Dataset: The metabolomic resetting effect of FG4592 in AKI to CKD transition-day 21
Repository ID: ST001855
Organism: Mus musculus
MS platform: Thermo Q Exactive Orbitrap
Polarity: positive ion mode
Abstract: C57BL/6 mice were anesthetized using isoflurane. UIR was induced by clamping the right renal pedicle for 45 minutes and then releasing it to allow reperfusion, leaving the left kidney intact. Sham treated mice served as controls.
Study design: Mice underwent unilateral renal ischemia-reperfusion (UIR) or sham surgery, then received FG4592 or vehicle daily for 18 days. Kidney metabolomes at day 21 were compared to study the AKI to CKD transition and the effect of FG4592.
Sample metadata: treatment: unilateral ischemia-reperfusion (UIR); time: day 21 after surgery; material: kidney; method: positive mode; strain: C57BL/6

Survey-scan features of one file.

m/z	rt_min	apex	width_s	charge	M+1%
114.1	11.43	1.5e6	11	-	-
306.2	11.43	1.2e6	6	-	-
391.3	11.43	7.7e5	21	-	-
132.1	11.43	5.1e5	15	-	-
571.5	11.43	4.7e5	6	-	-
181.0	11.43	4.6e5	26	-	-
146.1	11.43	2.9e5	15	-	-
203.1	11.43	2.2e5	9	-	-
147.1	11.43	2.0e5	11	-	-
118.1	11.45	3.7e6	18	1	11
378.3	11.45	1.5e6	6	-	-
144.1	11.45	1.2e6	11	-	-
286.7	11.45	5.1e5	11	-	-
128.1	11.45	3.5e5	29	-	-
371.2	11.45	3.2e5	6	-	-
295.2	11.45	3.2e5	5	-	-
763.4	11.45	3.1e5	6	-	-
169.1	11.45	2.9e5	38	-	-
317.2	11.45	2.4e5	18	-	-
205.1	11.48	2.4e6	30	1	13
312.2	11.48	1.8e6	6	-	-
256.3	11.48	1.6e6	26	1	19
136.1	11.48	1.2e6	15	1	16
123.1	11.48	1.1e6	20	-	-
101.1	11.48	8.8e5	5	-	-
155.1	11.48	8.7e5	8	-	-
244.2	11.48	6.6e5	5	-	-
353.2	11.48	6.4e5	14	1	21
228.1	11.48	3.2e5	6	-	-
112.0	11.51	1.0e6	8	1	13
199.2	11.51	6.5e5	33	-	-
117.1	11.51	2.5e5	41	-	-
125.1	11.51	2.3e5	14	-	-
191.1	11.53	4.0e5	96	-	-
156.0	11.53	3.8e5	17	-	-
120.1	11.53	3.7e5	9	-	-
101.1	11.56	1.0e6	12	-	-
128.1	11.56	8.4e5	6	-	-
144.1	11.56	5.7e5	9	-	-
199.2	11.56	5.2e5	26	-	-
